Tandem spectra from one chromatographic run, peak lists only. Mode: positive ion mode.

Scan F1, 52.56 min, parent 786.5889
184.0606: 999
185.0766: 372
186.1885: 23
313.2943: 29
487.2959: 15
504.4201: 51
506.3630: 49
520.5161: 52
524.6469: 16
645.6630: 131
663.7000: 58
743.8473: 202

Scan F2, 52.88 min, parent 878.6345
184.0799: 241
302.0124: 214
312.6816: 865
315.2752: 310
437.1003: 260
442.4377: 530
647.7146: 267
648.5792: 180
651.6721: 613
737.3815: 206
822.5894: 999

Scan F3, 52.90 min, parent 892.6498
184.0723: 117
219.0293: 63
297.9625: 165
310.1534: 60
392.9179: 56
419.1982: 61
462.6733: 71
523.7325: 56
601.5927: 62
709.4157: 999
772.1039: 64
790.5208: 55

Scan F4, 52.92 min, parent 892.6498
285.1125: 15
385.1992: 64
521.3528: 26
534.3245: 16
557.3381: 15
564.4297: 15
568.4767: 18
586.4759: 24
608.3529: 54
635.5266: 18
707.5726: 85
709.4445: 999
710.3800: 49
751.7098: 26
778.7849: 22
780.4280: 27
794.5404: 102
795.2061: 25
805.5365: 24
833.4073: 427
834.6097: 16
873.9572: 38

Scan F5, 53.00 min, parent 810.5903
184.0272: 999
185.1222: 245
186.0159: 74
264.2722: 98
371.1072: 25
495.9292: 28
519.6060: 11
521.8612: 23
571.8462: 17
575.6398: 40
603.7632: 57
611.6476: 60
625.6340: 45
627.4947: 34
630.7781: 84
648.7196: 16
709.4230: 18
712.5476: 37
715.9478: 20
755.5354: 11
774.5405: 20
793.6298: 18

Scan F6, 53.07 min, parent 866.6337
184.0542: 67
260.1019: 23
266.1859: 58
430.1738: 48
467.2914: 25
478.3337: 98
528.3567: 127
538.4695: 24
555.5437: 40
560.4791: 48
610.4371: 100
626.5735: 17
648.4609: 128
681.7456: 66
683.6615: 146
725.6875: 999
806.8885: 121
807.7454: 210
833.7583: 66
839.6056: 78
848.5503: 57
849.8623: 37

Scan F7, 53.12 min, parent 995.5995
95.0853: 11
184.1118: 16
220.0883: 109
232.0883: 92
275.1305: 31
293.1410: 39
330.0652: 683
355.0966: 17
373.1070: 999
623.5021: 100
995.6030: 12

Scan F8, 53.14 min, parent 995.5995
232.0352: 61
293.1073: 19
330.0698: 399
373.1388: 999
623.6654: 53
952.6309: 291
953.4232: 19

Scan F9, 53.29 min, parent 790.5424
184.0486: 71
262.2738: 27
264.2964: 26
452.3362: 17
506.2350: 11
605.7064: 209
610.7473: 155
612.7156: 47
628.8082: 39
649.5590: 999
650.3639: 21
667.7089: 19
731.6421: 13
746.5253: 12
747.7349: 47

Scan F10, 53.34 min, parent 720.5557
184.0197: 999
184.9756: 164
186.0590: 60
363.4170: 26
541.4349: 14
579.5283: 198
675.7705: 13
703.1689: 19

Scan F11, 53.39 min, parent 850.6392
407.4014: 245
424.3049: 91
569.2388: 95
585.4763: 175
676.6249: 999
723.7158: 599
752.7145: 391
807.4130: 281
821.5482: 221
822.8778: 565
832.5747: 521

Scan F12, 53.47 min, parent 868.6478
183.9827: 84
271.1304: 62
378.1722: 80
399.3586: 64
430.3151: 102
448.2568: 225
528.4250: 62
529.5080: 93
546.2820: 66
584.4318: 322
602.4194: 256
683.7483: 275
685.6769: 119
726.6873: 263
727.6737: 999
728.9961: 78
770.5560: 151
781.7841: 85
788.7600: 68
808.5177: 92
809.6722: 406
810.6807: 80

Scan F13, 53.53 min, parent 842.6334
184.1156: 15
485.6760: 15
523.6309: 21
576.5509: 15
635.5962: 14
655.7552: 157
656.7434: 208
657.6669: 999
700.4315: 14
701.5955: 243
702.3971: 23
712.4525: 13
755.7070: 24
783.5255: 95
784.6016: 65
785.2228: 18
824.6923: 24

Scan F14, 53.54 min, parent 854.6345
184.0290: 206
245.8861: 49
550.5565: 193
627.4794: 300
696.5575: 463
795.8677: 999

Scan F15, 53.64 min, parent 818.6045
183.9975: 999
327.2523: 17
635.5533: 99
677.6462: 32
759.4946: 699
760.1277: 15

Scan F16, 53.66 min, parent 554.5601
187.1128: 198
497.9362: 162
499.3310: 999
536.4700: 327
538.2083: 190

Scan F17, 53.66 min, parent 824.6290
93.0591: 20
184.0728: 999
185.0770: 135
186.0777: 41
192.0011: 18
283.2607: 32
311.2963: 36
316.7645: 19
353.7680: 25
418.2671: 20
433.8049: 25
453.0921: 22
490.2340: 29
556.9650: 21
651.5190: 27

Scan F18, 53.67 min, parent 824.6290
198.0962: 323
486.3123: 396
496.3307: 105
510.1968: 266
612.5972: 204
637.4480: 148
644.7011: 168
669.4813: 290
701.6307: 115
726.6008: 653
765.6329: 109
784.1257: 999
806.8073: 223

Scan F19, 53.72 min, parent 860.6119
184.0014: 999
208.0863: 23
208.8805: 19
478.5093: 13
505.0287: 14
522.5687: 25
532.5426: 19
574.4487: 23
577.5588: 12
578.5056: 13
604.3226: 78
653.7437: 67
674.5925: 36
675.5912: 256
762.6044: 88
772.9276: 45
773.6808: 137
800.6080: 17

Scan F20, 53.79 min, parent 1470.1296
734.7543: 946
735.6722: 999
736.6234: 250
748.6921: 127
749.6791: 161
750.6488: 41
819.7903: 11
820.7850: 15
917.7177: 50
918.6935: 73
919.7904: 21
1410.1963: 44
1411.1925: 28

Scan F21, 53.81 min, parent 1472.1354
98.9841: 18
104.1069: 12
124.9997: 51
184.0731: 999
185.0767: 209
186.0774: 110
187.0808: 13
198.0886: 17
735.5719: 14
736.5750: 16
737.5768: 12

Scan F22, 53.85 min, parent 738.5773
104.1071: 11
124.9997: 33
127.0039: 14
184.0731: 999
185.0767: 409
186.0774: 419
187.0808: 85
188.0817: 12

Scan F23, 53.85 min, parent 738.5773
184.0059: 999
185.0066: 654
185.9949: 528
187.0921: 119
188.1199: 18
401.2131: 20
480.7606: 22
496.5035: 12
498.5033: 24
694.4967: 11

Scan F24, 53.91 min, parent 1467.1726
731.7361: 309
732.8126: 566
733.8729: 221
734.7371: 529
735.6611: 515
736.5681: 66
745.9635: 36
746.6064: 38
748.7664: 68
749.6643: 14
750.9609: 20
837.8115: 32
859.8887: 18
914.7914: 10
917.7024: 999
918.5986: 844
919.7130: 169
1407.3990: 61
1448.1615: 17

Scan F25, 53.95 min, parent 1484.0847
570.6935: 273
572.2685: 107
694.5426: 298
734.6467: 999
735.7516: 722
736.7074: 611
737.6631: 47
745.6157: 55
746.8374: 64
748.6304: 328
749.7008: 406
750.6426: 397
753.7969: 973
762.5827: 44
763.7528: 56
859.6062: 55
872.1123: 60
987.3085: 180
1117.5496: 113
1119.4702: 161
1210.9387: 111
1468.2584: 49

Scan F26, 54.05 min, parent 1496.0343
364.3412: 216
385.2877: 143
386.3115: 52
607.6685: 44
608.6505: 104
734.6573: 418
735.6607: 658
736.6818: 313
748.5974: 999
749.6271: 608
750.6478: 61
760.8086: 345
761.6901: 654
762.7540: 393
763.7611: 112
774.6546: 64
775.7955: 84
918.9285: 56
919.8112: 57
944.6725: 46
971.8740: 60
1437.3801: 76

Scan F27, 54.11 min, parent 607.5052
128.0313: 55
133.1055: 96
177.1976: 79
206.0374: 72
209.1133: 122
213.2307: 26
277.0636: 95
279.2716: 999
291.3016: 33
303.2369: 30
351.2063: 140
405.4480: 76
454.6796: 56

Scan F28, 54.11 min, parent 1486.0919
570.6848: 98
571.6164: 182
572.9650: 156
694.6155: 400
695.6975: 228
734.7535: 493
735.7744: 317
736.8812: 366
737.7117: 353
748.6989: 44
749.8234: 129
752.0930: 73
754.0712: 593
754.8346: 999
755.7990: 234
756.7452: 61
769.0917: 89
878.7990: 89
917.8584: 47
935.7673: 68
1449.9038: 57
1468.3047: 26

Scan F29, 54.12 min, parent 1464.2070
367.3372: 35
713.9535: 51
731.6663: 857
732.7142: 999
733.7717: 283
734.7582: 140
745.7281: 165
837.0083: 56
914.8616: 385
915.8044: 916
916.8302: 246
1404.3086: 72
1445.6389: 15

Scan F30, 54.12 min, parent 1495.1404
734.6854: 966
735.6695: 219
748.7026: 153
749.6992: 30
760.6579: 999
761.6498: 262
762.6439: 13
774.7195: 154
775.6962: 43
819.8087: 19
845.8033: 10
917.7218: 52
918.7753: 14
943.7659: 84
944.7698: 29
945.8107: 14
946.8041: 10
1435.2217: 54
1436.1962: 22

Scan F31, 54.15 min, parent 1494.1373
731.7322: 46
732.6471: 55
733.7941: 44
734.6609: 862
735.6023: 25
748.6765: 148
760.6387: 999
761.6423: 117
762.6547: 42
774.7449: 147
775.6670: 14
845.7396: 11
917.7467: 55
943.7063: 112
944.7177: 146
945.6884: 92
1435.2816: 52

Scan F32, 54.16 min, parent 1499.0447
98.9843: 42
104.1069: 12
124.9996: 95
184.0731: 999
185.0767: 213
186.0774: 109
187.0816: 11
198.0886: 12
1298.2485: 11

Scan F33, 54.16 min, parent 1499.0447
731.7241: 207
734.7872: 234
735.6466: 711
736.6521: 847
737.6321: 708
738.6997: 343
748.6406: 87
749.5934: 207
750.7001: 234
751.7355: 161
760.7135: 267
761.6694: 799
762.6582: 999
763.6547: 896
764.6158: 396
768.6506: 243
775.7682: 147
776.7721: 95
777.6741: 114
946.7571: 84
951.8169: 150
1439.3104: 83

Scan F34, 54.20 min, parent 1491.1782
713.6626: 25
731.6320: 586
732.6140: 18
745.8002: 57
756.5664: 52
760.6219: 811
761.4541: 14
774.6244: 90
863.7646: 19
884.7257: 11
914.7891: 14
943.1084: 72
943.7231: 999
944.7782: 25
1432.2739: 12

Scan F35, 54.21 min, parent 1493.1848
731.6584: 418
732.6737: 644
733.7984: 91
734.6918: 72
745.7043: 22
746.6630: 26
760.6723: 660
761.6642: 706
762.7243: 147
774.6814: 53
775.7162: 84
776.8759: 19
846.8129: 13
864.0360: 13
864.8851: 45
942.7838: 23
943.7074: 748
944.7461: 999
945.7113: 231
946.5831: 24
1433.0282: 34
1434.3182: 15

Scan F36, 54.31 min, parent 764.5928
104.1070: 11
124.9998: 39
127.0040: 12
184.0732: 999
185.0769: 426
186.0776: 456
187.0809: 101
188.0819: 18

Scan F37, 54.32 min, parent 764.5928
184.0108: 999
185.0853: 644
186.0689: 477
186.9907: 197
188.0961: 14
389.3651: 60
421.4297: 70
480.3450: 59
481.2116: 45
525.6553: 59
581.4651: 70
622.5922: 100
623.6237: 188
624.6086: 27
626.5190: 49
666.3207: 35
721.6075: 39

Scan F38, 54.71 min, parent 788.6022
184.0083: 999
185.0330: 251
186.0663: 184
227.1060: 10
476.3830: 33
478.4088: 31
522.4298: 21
651.5060: 26
745.5256: 29
766.9230: 14

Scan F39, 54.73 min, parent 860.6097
184.1210: 999
550.5612: 47
651.8862: 20
673.7574: 40
675.7854: 46
773.5553: 44
801.6619: 253

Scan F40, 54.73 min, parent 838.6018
183.9843: 578
185.0002: 135
185.9583: 219
187.0577: 31
527.4292: 24
552.2378: 15
627.7602: 13
651.7033: 64
652.6156: 106
653.5743: 999
654.3340: 37
740.8330: 51
820.8688: 21

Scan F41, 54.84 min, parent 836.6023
184.0257: 999
185.0088: 153
186.1205: 53
522.4370: 11
651.6161: 303
738.7003: 21

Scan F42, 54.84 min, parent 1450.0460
330.3108: 12
361.3382: 133
362.3282: 59
363.2504: 14
364.3335: 348
365.2775: 140
366.3227: 34
484.3970: 13
583.6769: 80
584.6556: 124
585.6088: 50
692.4308: 11
707.7333: 27
708.7358: 31
724.5515: 595
725.5820: 999
726.6307: 568
727.9706: 13
947.5533: 250
948.3101: 16
948.9302: 198

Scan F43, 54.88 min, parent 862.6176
183.9775: 999
185.0612: 212
186.0193: 123
207.9136: 154
228.0210: 50
523.4824: 144
678.0305: 179
775.5693: 212
776.2535: 238
804.0215: 87
844.8530: 279

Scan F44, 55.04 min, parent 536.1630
149.0448: 533
167.0553: 180
221.0843: 114
223.0634: 102
225.0427: 47
239.0948: 65
281.0509: 635
283.0305: 15
297.0821: 10
299.0615: 999
326.9650: 36
341.0175: 81
344.9763: 274
355.0697: 29
359.0282: 160
399.0050: 12
415.0362: 372
503.1081: 14

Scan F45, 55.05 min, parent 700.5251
225.2008: 147
364.2211: 362
389.1513: 160
390.1653: 71
476.5783: 102
700.5341: 999

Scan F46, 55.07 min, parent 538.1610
149.0446: 901
150.0434: 126
151.0413: 229
167.0552: 287
221.0841: 142
223.0650: 119
239.0947: 81
281.0507: 577
282.0511: 244
283.0477: 632
299.0612: 882
300.0619: 416
301.0583: 999
343.0154: 92
344.9760: 117
345.9757: 103
346.9734: 348
359.0272: 96
361.0254: 258
415.0344: 95
416.0357: 114
417.0339: 756

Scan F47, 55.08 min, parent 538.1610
281.0404: 63
282.0789: 36
283.0578: 109
505.1241: 371
521.1893: 999
522.1724: 11

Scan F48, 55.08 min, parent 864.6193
104.1071: 51
106.8805: 56
143.1483: 37
151.0672: 39
158.1132: 44
183.8962: 42
184.0731: 999
185.0761: 233
186.0771: 114
207.9991: 93
243.9707: 39
262.0499: 113
263.2001: 47
284.2521: 43
372.0615: 42
417.1349: 45
581.9641: 41
633.1326: 44
692.7721: 47
799.2831: 42

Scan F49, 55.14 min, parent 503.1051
147.0654: 14
149.0446: 999
167.0551: 336
221.0838: 183
239.0943: 106
281.0507: 503
283.0297: 19
299.0612: 773
324.9871: 14
326.9647: 69
341.0168: 97
344.9756: 479
359.0276: 208
390.6828: 12
415.0357: 365

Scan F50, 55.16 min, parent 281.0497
246.2290: 6
263.2364: 8
264.2397: 5
265.0194: 73
266.9987: 15
281.0507: 999

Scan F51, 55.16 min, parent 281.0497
85.0988: 281
93.0568: 215
121.0748: 228
123.0975: 612
135.0032: 604
140.1767: 597
147.1843: 805
163.2067: 367
179.2327: 385
181.1681: 999
205.1481: 448

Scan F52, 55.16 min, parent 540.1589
149.0446: 778
150.0433: 168
151.0412: 517
167.0552: 223
169.0515: 163
223.0792: 117
281.0502: 171
282.0511: 166
283.0476: 641
284.0487: 222
285.0448: 215
299.0608: 273
300.0618: 274
301.0581: 999
302.0586: 363
303.0557: 375
346.9730: 285
347.9734: 157
348.9702: 271
361.0247: 115
363.0221: 118
419.0313: 205

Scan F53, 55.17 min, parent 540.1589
281.0387: 19
282.1334: 27
283.0390: 100
284.1140: 32
285.1076: 45
506.2067: 28
507.1569: 328
521.5902: 12
522.5309: 60
523.1744: 999
524.1951: 10

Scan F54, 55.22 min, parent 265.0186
95.0853: 12
97.0649: 6
97.1012: 19
109.1013: 9
111.1168: 7
121.1013: 8
123.1167: 6
135.1166: 11
222.9753: 7
223.9777: 7
247.2415: 20
248.9867: 8
249.9947: 5
254.9613: 16
265.0193: 999

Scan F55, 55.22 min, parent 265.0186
97.1235: 107
121.0289: 90
125.1269: 13
135.1712: 55
151.1514: 124
155.0610: 39
163.1712: 50
167.1714: 25
179.1608: 47
218.9917: 20
223.2073: 16
247.2928: 999

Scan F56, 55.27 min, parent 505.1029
149.0447: 999
150.0437: 110
151.0413: 306
167.0549: 262
169.0518: 64
221.0836: 139
223.0791: 88
241.0904: 61
248.9807: 69
281.0504: 248
282.0510: 77
283.0475: 315
299.0609: 456
300.0615: 171
301.0582: 509
326.9657: 60
343.0146: 74
344.9740: 149
345.9737: 84
346.9732: 379
361.0254: 178
417.0338: 439

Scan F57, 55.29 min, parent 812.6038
184.0081: 999
185.0145: 269
186.0782: 106
526.4182: 18
528.4223: 20

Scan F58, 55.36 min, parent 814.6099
98.9842: 18
104.1069: 14
105.1100: 11
120.9658: 12
124.9997: 79
126.0029: 11
127.0039: 26
164.0086: 11
184.0731: 999
185.0767: 396
186.0775: 381
187.0808: 76
188.0820: 11

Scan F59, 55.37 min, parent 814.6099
183.9637: 999
184.9893: 426
186.0618: 408
187.0667: 165
188.0555: 26
207.9327: 10
526.5330: 39
527.3718: 16
529.5475: 12
546.5955: 29
630.0568: 14
649.4361: 15
673.6158: 293
691.6244: 41
692.2358: 25
716.5291: 49
771.6697: 366
796.7789: 15

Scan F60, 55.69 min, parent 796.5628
345.1281: 14
370.3670: 17
409.3601: 14
549.4431: 45
604.5831: 53
613.6967: 20
616.6714: 999
618.8262: 132
634.7747: 519
652.5602: 35
653.6465: 54
654.6792: 24
655.6615: 391
696.8112: 37

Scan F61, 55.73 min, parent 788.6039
184.0993: 999
185.1990: 281
504.3055: 110
658.6877: 57

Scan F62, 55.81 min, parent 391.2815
131.1305: 576
279.2529: 999
307.2969: 481

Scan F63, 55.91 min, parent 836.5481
184.0792: 203
184.9441: 15
415.2614: 9
508.3454: 13
552.3802: 26
570.5897: 10
579.6305: 20
608.5251: 16
651.6974: 63
777.7462: 37
793.6923: 17
817.7021: 14
836.5420: 999

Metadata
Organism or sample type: Mus musculus
MS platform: LTQ Orbitrap Velos
Study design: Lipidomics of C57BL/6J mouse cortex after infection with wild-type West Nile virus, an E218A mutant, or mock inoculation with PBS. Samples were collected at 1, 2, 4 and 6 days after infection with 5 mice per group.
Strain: C57BL/6J
Extract: MPLEx chloroform/methanol, lipid phase
Treatment: mock (PBS)
Material: brain cortex
Method: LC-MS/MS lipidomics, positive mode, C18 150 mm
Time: 1 days
Title: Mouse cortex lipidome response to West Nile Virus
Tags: omics, lipidomics, WNV
Accession: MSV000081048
